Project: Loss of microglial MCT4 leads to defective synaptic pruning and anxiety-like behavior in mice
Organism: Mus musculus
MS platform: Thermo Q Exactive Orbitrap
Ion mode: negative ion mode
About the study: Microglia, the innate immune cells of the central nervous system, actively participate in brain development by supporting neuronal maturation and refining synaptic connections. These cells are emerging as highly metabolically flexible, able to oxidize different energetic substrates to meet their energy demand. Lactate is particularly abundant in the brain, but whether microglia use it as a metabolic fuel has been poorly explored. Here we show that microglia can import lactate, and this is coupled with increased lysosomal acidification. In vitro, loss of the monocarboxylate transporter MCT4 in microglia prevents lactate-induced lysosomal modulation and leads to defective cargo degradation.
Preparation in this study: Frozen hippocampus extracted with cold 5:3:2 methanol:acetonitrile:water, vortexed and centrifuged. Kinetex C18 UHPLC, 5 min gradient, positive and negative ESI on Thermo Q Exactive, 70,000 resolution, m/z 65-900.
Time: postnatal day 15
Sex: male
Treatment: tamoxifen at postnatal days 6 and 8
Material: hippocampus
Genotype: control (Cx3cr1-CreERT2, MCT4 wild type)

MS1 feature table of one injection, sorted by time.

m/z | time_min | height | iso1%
407.200 | 0.67 | 6.1e4 | -
291.167 | 0.67 | 5.6e4 | -
165.033 | 0.67 | 5.5e4 | -
609.138 | 0.67 | 5.2e4 | -
149.044 | 0.67 | 4.6e4 | -
418.038 | 0.67 | 4.0e4 | -
134.016 | 0.67 | 3.0e4 | -
430.147 | 0.67 | 3.0e4 | -
313.128 | 0.67 | 2.9e4 | -
370.146 | 0.67 | 2.5e4 | -
97.027 | 0.67 | 2.4e4 | -
402.150 | 0.67 | 2.1e4 | -
98.034 | 0.67 | 2.0e4 | -
621.246 | 0.67 | 2.0e4 | -
387.164 | 0.67 | 1.6e4 | -
80.964 | 0.67 | 1.4e4 | -
282.051 | 0.67 | 6.4e4 | -
137.034 | 0.67 | 5.6e4 | -
359.108 | 0.67 | 5.6e4 | -
288.051 | 0.67 | 5.3e4 | -
212.064 | 0.67 | 4.3e4 | -
198.049 | 0.67 | 4.0e4 | -
664.212 | 0.67 | 2.8e4 | -
274.036 | 0.67 | 2.7e4 | -
527.164 | 0.67 | 2.3e4 | -
161.893 | 0.67 | 1.9e4 | -
164.894 | 0.67 | 1.9e4 | -
533.142 | 0.67 | 1.4e4 | -
73.039 | 0.67 | 1.3e4 | -
163.060 | 0.68 | 8.7e4 | -
155.064 | 0.68 | 8.2e4 | -
424.092 | 0.68 | 5.1e4 | -
293.024 | 0.68 | 4.5e4 | -
246.003 | 0.68 | 1.8e4 | -
165.039 | 0.68 | 8.5e4 | -
186.019 | 0.68 | 7.0e4 | -
223.082 | 0.68 | 7.0e4 | -
83.012 | 0.68 | 5.3e4 | -
222.097 | 0.68 | 4.8e4 | -
342.566 | 0.68 | 4.7e4 | -
228.030 | 0.68 | 3.8e4 | -
214.014 | 0.68 | 3.2e4 | -
127.005 | 0.68 | 3.0e4 | -
116.034 | 0.68 | 2.1e4 | -
239.985 | 0.68 | 2.1e4 | -
293.063 | 0.68 | 1.2e4 | -
334.045 | 0.69 | 5.9e4 | -
298.023 | 0.69 | 4.7e4 | -
119.034 | 0.69 | 4.0e4 | -
168.077 | 0.69 | 3.4e4 | -
209.066 | 0.69 | 2.6e4 | -
308.098 | 0.69 | 1.5e4 | -
320.062 | 0.69 | 1.5e4 | -
131.070 | 0.70 | 9.6e4 | -
73.028 | 0.70 | 9.4e4 | -
254.015 | 0.70 | 9.3e4 | -
124.987 | 0.70 | 9.3e4 | -
337.089 | 0.70 | 9.1e4 | -
251.040 | 0.70 | 9.1e4 | -
417.078 | 0.70 | 9.1e4 | -
374.131 | 0.70 | 8.6e4 | -
314.028 | 0.70 | 8.3e4 | -
332.038 | 0.70 | 7.8e4 | -
459.100 | 0.70 | 7.6e4 | -
268.070 | 0.70 | 6.7e4 | -
223.045 | 0.70 | 6.6e4 | -
128.070 | 0.70 | 6.5e4 | -
175.024 | 0.70 | 6.4e4 | -
117.074 | 0.70 | 6.0e4 | -
187.108 | 0.70 | 5.8e4 | -
319.078 | 0.70 | 5.8e4 | -
414.070 | 0.70 | 4.7e4 | -
338.073 | 0.70 | 4.6e4 | -
279.039 | 0.70 | 4.5e4 | -
272.934 | 0.70 | 4.5e4 | -
288.083 | 0.70 | 4.3e4 | -
320.005 | 0.70 | 3.8e4 | -
326.060 | 0.70 | 3.7e4 | -
328.078 | 0.70 | 3.6e4 | -
408.092 | 0.70 | 3.6e4 | -
401.057 | 0.70 | 3.5e4 | -
68.997 | 0.70 | 3.5e4 | -
420.125 | 0.70 | 3.5e4 | -
171.102 | 0.70 | 3.5e4 | -
100.932 | 0.70 | 2.9e4 | -
346.089 | 0.70 | 2.9e4 | -
369.007 | 0.70 | 2.7e4 | -
311.136 | 0.70 | 2.6e4 | -
336.104 | 0.70 | 2.5e4 | -
210.982 | 0.70 | 2.4e4 | -
163.024 | 0.70 | 2.3e4 | -
281.051 | 0.70 | 2.1e4 | -
244.059 | 0.70 | 1.9e4 | -
253.092 | 0.70 | 1.7e4 | -
110.023 | 0.70 | 1.6e4 | -
245.007 | 0.70 | 1.6e4 | -
405.048 | 0.70 | 1.5e4 | -
181.965 | 0.70 | 1.4e4 | -
96.975 | 0.70 | 1.2e4 | -
132.922 | 0.70 | 1.1e4 | -
272.089 | 0.70 | 9.4e3 | -
134.046 | 0.70 | 7.3e4 | -
177.039 | 0.70 | 7.1e4 | -
341.039 | 0.70 | 5.3e4 | -
130.943 | 0.70 | 4.2e4 | -
194.945 | 0.70 | 4.2e4 | -
157.012 | 0.70 | 4.2e4 | -
194.990 | 0.70 | 3.7e4 | -
289.055 | 0.70 | 3.0e4 | -
383.114 | 0.70 | 2.7e4 | -
237.988 | 0.70 | 2.5e4 | -
303.050 | 0.70 | 2.3e4 | -
255.012 | 0.70 | 2.0e4 | -
287.008 | 0.70 | 1.9e4 | -
236.004 | 0.70 | 1.8e4 | -
303.012 | 0.70 | 1.7e4 | -
160.060 | 0.70 | 1.7e4 | -
299.098 | 0.70 | 1.7e4 | -
96.965 | 0.70 | 1.5e4 | -
158.938 | 0.70 | 1.3e4 | -
265.056 | 0.70 | 1.2e4 | -
154.974 | 0.70 | 1.1e4 | -
152.043 | 0.71 | 9.0e4 | -
161.099 | 0.71 | 7.7e4 | -
243.966 | 0.71 | 4.4e4 | -
196.894 | 0.71 | 2.3e4 | -
176.935 | 0.71 | 2.0e4 | -
228.966 | 0.71 | 1.6e4 | -
114.935 | 0.71 | 1.4e4 | -
96.971 | 0.71 | 1.2e4 | -
197.974 | 0.72 | 2.8e4 | -
135.893 | 0.72 | 1.9e4 | -
347.058 | 0.72 | 9.7e3 | -
137.890 | 0.72 | 8.9e3 | -
167.019 | 0.72 | 6.2e3 | -
158.126 | 0.72 | 5.6e3 | -
136.890 | 0.73 | 6.4e4 | -
104.986 | 0.73 | 6.4e4 | -
118.965 | 0.73 | 6.1e4 | -
146.960 | 0.73 | 5.3e4 | -
108.995 | 0.73 | 5.2e4 | -
146.996 | 0.73 | 4.8e4 | -
194.905 | 0.73 | 4.4e4 | -
270.003 | 0.73 | 4.2e4 | -
152.926 | 0.73 | 3.8e4 | -
115.919 | 0.73 | 3.8e4 | -
76.968 | 0.73 | 3.8e4 | -
174.946 | 0.73 | 3.8e4 | -
95.979 | 0.73 | 3.8e4 | -
172.957 | 0.73 | 3.7e4 | -
168.948 | 0.73 | 2.7e4 | -
194.937 | 0.73 | 2.5e4 | -
96.976 | 0.73 | 2.1e4 | -
220.959 | 0.73 | 2.0e4 | -
150.937 | 0.73 | 2.0e4 | -
192.964 | 0.73 | 1.8e4 | -
210.958 | 0.73 | 1.8e4 | -
90.932 | 0.73 | 1.8e4 | -
255.987 | 0.73 | 1.6e4 | -
254.959 | 0.73 | 1.4e4 | -
169.908 | 0.73 | 1.3e4 | -
187.009 | 0.73 | 1.3e4 | -
210.921 | 0.73 | 1.3e4 | -
154.946 | 0.73 | 1.2e4 | -
271.940 | 0.73 | 1.1e4 | -
201.019 | 0.73 | 1.1e4 | -
180.921 | 0.73 | 9.5e3 | -
257.982 | 0.73 | 8.8e3 | -
219.175 | 0.73 | 8.8e3 | -
159.014 | 0.73 | 7.9e3 | -
257.924 | 0.73 | 7.8e3 | -
265.020 | 0.73 | 5.4e3 | -
206.979 | 0.73 | 5.4e3 | -
188.971 | 0.74 | 8.8e4 | -
163.999 | 0.74 | 4.1e4 | -
189.007 | 0.74 | 4.1e4 | -
167.043 | 0.74 | 4.0e4 | -
177.967 | 0.74 | 3.3e4 | -
221.957 | 0.74 | 3.3e4 | -
118.950 | 0.74 | 3.0e4 | -
156.942 | 0.74 | 2.8e4 | -
193.962 | 0.74 | 2.6e4 | -
176.043 | 0.74 | 2.6e4 | -
136.961 | 0.74 | 2.1e4 | -
201.025 | 0.74 | 2.0e4 | -
216.928 | 0.74 | 1.9e4 | -
154.011 | 0.74 | 1.8e4 | -
271.998 | 0.74 | 1.5e4 | -
252.969 | 0.74 | 1.2e4 | -
259.970 | 0.74 | 1.2e4 | -
196.023 | 0.74 | 1.2e4 | -
196.943 | 0.74 | 1.1e4 | -
222.955 | 0.74 | 1.1e4 | -
211.918 | 0.74 | 8.4e3 | -
197.006 | 0.74 | 8.0e3 | -
199.169 | 0.74 | 6.2e3 | -
198.935 | 0.74 | 5.4e3 | -
134.972 | 0.75 | 6.3e4 | -
168.027 | 0.75 | 6.3e4 | -
71.010 | 0.75 | 2.5e4 | -
